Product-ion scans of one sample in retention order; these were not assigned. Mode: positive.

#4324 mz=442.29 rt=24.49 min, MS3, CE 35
425.041	2
424.294	12
406.227	2
373.197	100
355.204	4
328.220	2
310.214	2
295.148	13
278.400	4
225.965	2

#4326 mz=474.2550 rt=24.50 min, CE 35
457.248	10
456.197	93
439.100	13
438.098	11
342.080	78
324.091	30
297.270	4
295.937	3
246.182	100
228.999	36

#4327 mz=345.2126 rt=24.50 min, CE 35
328.339	2
327.166	2
246.149	2
213.001	100
185.028	13
132.934	16

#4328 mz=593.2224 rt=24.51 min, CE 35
576.261	3
575.225	12
446.097	100
429.233	7
418.109	15
370.161	8
350.195	10
315.063	50
279.098	4
244.106	8

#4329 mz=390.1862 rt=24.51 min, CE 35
372.221	9
277.065	3
243.019	100
215.164	11
147.916	4

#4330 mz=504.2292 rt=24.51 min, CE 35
486.168	72
469.063	6
468.232	10
371.258	19
353.149	100
262.153	29
246.091	2
245.086	7
244.103	8
225.069	3

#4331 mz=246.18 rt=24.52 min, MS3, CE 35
229.142	100
228.170	22
211.092	3
132.981	53
85.784	2

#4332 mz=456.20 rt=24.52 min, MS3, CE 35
439.284	31
438.226	32
428.238	5
355.100	5
324.117	30
297.554	5
246.099	100
229.069	11
228.100	5
132.921	15

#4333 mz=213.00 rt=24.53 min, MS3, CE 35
185.030	100

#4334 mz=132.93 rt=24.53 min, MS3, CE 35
115.864	6
114.962	4
88.027	2
86.975	100

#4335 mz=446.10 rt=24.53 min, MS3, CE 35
429.265	28
428.321	15
418.072	36
401.045	3
370.197	30
369.478	4
315.162	100
287.089	2
244.069	7
203.013	3

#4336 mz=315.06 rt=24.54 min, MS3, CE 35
298.183	30
297.186	29
286.922	8
280.067	16
279.020	4
270.058	3
255.149	7
253.150	2
244.076	100
226.109	2

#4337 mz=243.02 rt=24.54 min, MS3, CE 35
226.022	5
225.156	1
215.084	100
197.159	2
85.933	4

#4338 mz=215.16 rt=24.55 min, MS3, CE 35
197.947	4
197.127	100
179.867	70
169.968	15
169.244	1
168.491	2
159.059	3
151.989	36
140.912	2
85.919	7

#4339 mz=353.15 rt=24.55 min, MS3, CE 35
336.228	28
335.326	21
325.186	18
269.761	4
242.100	32
225.002	100
223.964	5
207.148	25
197.161	34
129.001	4

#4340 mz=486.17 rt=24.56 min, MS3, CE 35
469.243	5
468.208	20
354.017	3
353.214	100
262.078	19
246.059	10
245.024	7
244.084	4
224.937	5
181.312	2

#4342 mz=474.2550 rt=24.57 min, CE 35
457.169	15
456.165	74
439.204	13
438.258	9
342.074	82
324.076	22
297.252	4
246.107	100
229.134	26
201.158	3

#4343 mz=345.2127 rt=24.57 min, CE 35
328.255	1
327.231	2
246.107	3
213.023	100
185.054	13
133.010	17

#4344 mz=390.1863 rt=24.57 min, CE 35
372.273	11
277.073	3
259.122	1
243.025	100
215.173	15
197.080	1
147.968	4

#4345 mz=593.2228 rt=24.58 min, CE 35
575.179	13
446.141	100
429.235	6
428.092	4
418.060	15
370.207	10
350.126	13
315.177	54
279.153	4
244.099	9

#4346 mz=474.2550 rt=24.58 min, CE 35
457.212	54
456.149	84
439.207	13
343.116	41
342.111	71
325.156	14
324.080	19
247.188	29
246.137	100
229.078	29

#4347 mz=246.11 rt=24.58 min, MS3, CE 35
229.154	100
228.037	15
218.223	1
217.599	1
201.137	1
132.957	52

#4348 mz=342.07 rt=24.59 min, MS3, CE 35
324.122	66
297.281	16
296.129	13
278.199	1
270.875	2
228.980	100
211.079	3
90.260	3

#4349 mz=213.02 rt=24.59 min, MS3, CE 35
185.035	100

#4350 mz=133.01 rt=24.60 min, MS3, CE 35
116.075	4
114.597	2
88.000	10
86.994	100

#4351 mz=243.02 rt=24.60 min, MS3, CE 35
226.066	7
215.137	100
197.201	2
86.042	3

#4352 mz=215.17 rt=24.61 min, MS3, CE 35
197.872	13
197.153	100
180.478	3
179.867	35
170.066	7
168.770	6
159.003	1
152.068	28
141.252	2
85.963	17

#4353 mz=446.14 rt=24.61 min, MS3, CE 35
429.216	32
428.122	17
418.068	34
401.138	6
383.213	3
370.221	27
369.572	5
315.027	100
244.091	8
203.044	3

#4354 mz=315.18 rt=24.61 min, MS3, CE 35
298.207	38
297.116	29
286.821	9
280.144	7
269.169	2
255.045	6
243.994	100
238.275	1
226.126	3
200.037	1

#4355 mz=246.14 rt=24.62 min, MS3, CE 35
229.166	100
228.134	11
211.010	2
201.208	2
132.991	49
85.938	1

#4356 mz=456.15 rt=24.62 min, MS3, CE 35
439.096	9
438.252	29
343.312	5
323.914	22
246.120	100
229.236	7
228.182	2

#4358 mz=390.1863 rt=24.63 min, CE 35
372.116	8
277.112	3
259.102	1
243.002	100
215.160	15
147.964	4

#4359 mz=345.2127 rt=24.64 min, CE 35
328.329	1
327.225	2
246.139	1
213.035	100
185.094	12
133.057	16

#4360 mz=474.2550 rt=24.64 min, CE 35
457.189	48
456.213	75
439.174	13
343.095	26
342.089	66
325.122	9
324.047	22
247.182	22
246.110	100
229.077	26

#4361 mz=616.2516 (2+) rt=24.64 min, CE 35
1086.592	11
1085.462	63
957.404	43
829.428	26
700.302	21
599.367	13
598.719	11
567.434	100
558.721	49
532.309	11

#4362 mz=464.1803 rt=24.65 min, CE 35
447.214	8
446.075	20
429.164	5
315.106	100
298.132	2
297.027	14
244.089	65
227.050	9
226.014	6
221.206	3

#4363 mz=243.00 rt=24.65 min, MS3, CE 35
226.031	8
225.001	1
215.042	100
197.194	3
86.030	6

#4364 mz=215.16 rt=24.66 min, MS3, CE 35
198.026	5
197.108	100
179.998	70
179.363	1
170.041	8
168.709	5
151.991	24
141.095	2
129.192	1
85.802	10

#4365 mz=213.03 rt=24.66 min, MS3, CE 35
185.032	100

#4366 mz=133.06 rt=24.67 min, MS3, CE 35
115.989	4
114.963	7
88.026	1
86.917	100

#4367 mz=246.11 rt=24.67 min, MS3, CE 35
229.170	100
228.193	19
200.770	1
133.033	50
85.999	2

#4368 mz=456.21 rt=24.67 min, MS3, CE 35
447.414	10
439.189	14
438.329	26
393.412	4
324.074	32
296.213	4
246.167	100
229.105	5
228.134	4
133.035	14

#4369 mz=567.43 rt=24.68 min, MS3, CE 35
558.718	100
550.579	47
542.084	16
541.353	35
494.298	49
486.574	12
485.760	14
421.794	21
404.323	14
403.348	13

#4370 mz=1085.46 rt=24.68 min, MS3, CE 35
1068.304	8
1067.466	5
987.598	100
970.604	10
969.577	11
953.446	7
918.602	3
841.540	3
824.357	3
589.117	3

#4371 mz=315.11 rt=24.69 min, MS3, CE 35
298.191	37
297.115	42
286.881	9
280.042	15
279.009	3
269.070	2
255.112	9
244.069	100
226.136	3
170.107	2

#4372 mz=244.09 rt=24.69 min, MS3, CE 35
227.076	55
226.031	100
215.954	3
209.182	3
198.967	1
132.986	5
129.068	2

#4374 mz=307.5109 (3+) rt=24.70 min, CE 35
411.484	100
403.959	4
403.009	13
337.884	45
329.398	5
296.006	5
286.670	3
280.697	1
247.008	6
219.090	5

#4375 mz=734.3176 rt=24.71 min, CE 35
716.393	12
698.335	5
588.242	100
570.306	71
560.244	10
552.316	16
475.165	13
457.186	16
358.167	12
346.012	7

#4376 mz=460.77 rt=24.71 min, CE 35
452.890	25
452.219	100
445.058	7
443.512	15
424.063	18
412.795	8
411.451	45
337.905	24
247.010	15
219.092	11

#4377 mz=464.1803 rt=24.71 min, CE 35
447.169	7
446.126	22
429.293	4
428.507	2
315.162	100
297.072	11
286.927	2
244.008	65
227.007	4
226.027	7

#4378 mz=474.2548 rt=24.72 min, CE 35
458.230	16
457.193	100
456.241	36
343.202	77
342.092	55
325.172	30
247.204	68
246.097	78
230.070	23
229.154	27

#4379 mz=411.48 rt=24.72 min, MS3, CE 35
402.920	100
393.842	8
389.052	4
354.265	6
345.214	2
337.848	11
309.324	10
300.806	5
292.459	3
132.991	2

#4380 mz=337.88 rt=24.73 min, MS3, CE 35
329.850	20
329.247	100
320.380	21
315.210	6
311.903	7
299.895	3
187.291	3
186.035	5
139.099	3
129.022	8

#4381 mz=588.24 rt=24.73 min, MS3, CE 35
570.215	100
552.268	33
534.347	9
457.157	14
441.194	5
437.228	6
358.202	18
346.162	19
344.174	6
328.178	6

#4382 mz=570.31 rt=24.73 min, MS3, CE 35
552.247	100
542.313	8
534.259	18
525.275	7
524.312	7
457.112	27
439.145	8
423.055	9
358.182	18
346.292	6

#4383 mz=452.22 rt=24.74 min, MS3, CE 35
443.974	91
443.370	68
438.376	61
434.330	28
416.765	41
403.057	60
394.908	76
392.432	41
247.050	80
219.065	100

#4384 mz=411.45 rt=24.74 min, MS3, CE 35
403.544	20
402.845	100
388.819	8
386.490	2
351.265	3
338.371	3
309.346	23
300.771	9
240.474	3
225.317	3

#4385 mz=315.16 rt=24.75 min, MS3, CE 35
298.124	42
297.170	43
286.916	7
280.103	13
279.060	3
268.951	4
255.224	7
244.123	100
238.152	2
226.199	4

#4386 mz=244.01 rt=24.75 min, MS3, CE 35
226.994	56
226.100	100
216.110	5
209.125	3
202.108	1
184.259	2
133.036	8
128.985	3

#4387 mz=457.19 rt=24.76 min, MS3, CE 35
440.221	17
439.200	100
438.130	11
338.420	7
325.035	27
324.247	8
247.195	33
246.206	69
229.136	9
228.056	10

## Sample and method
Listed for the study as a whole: food metagenome, blank sample
Acquired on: LTQ-FT (Thermo Fisher Scientific)
This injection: organism: food metagenome; food: Cheeses (processed)
Project: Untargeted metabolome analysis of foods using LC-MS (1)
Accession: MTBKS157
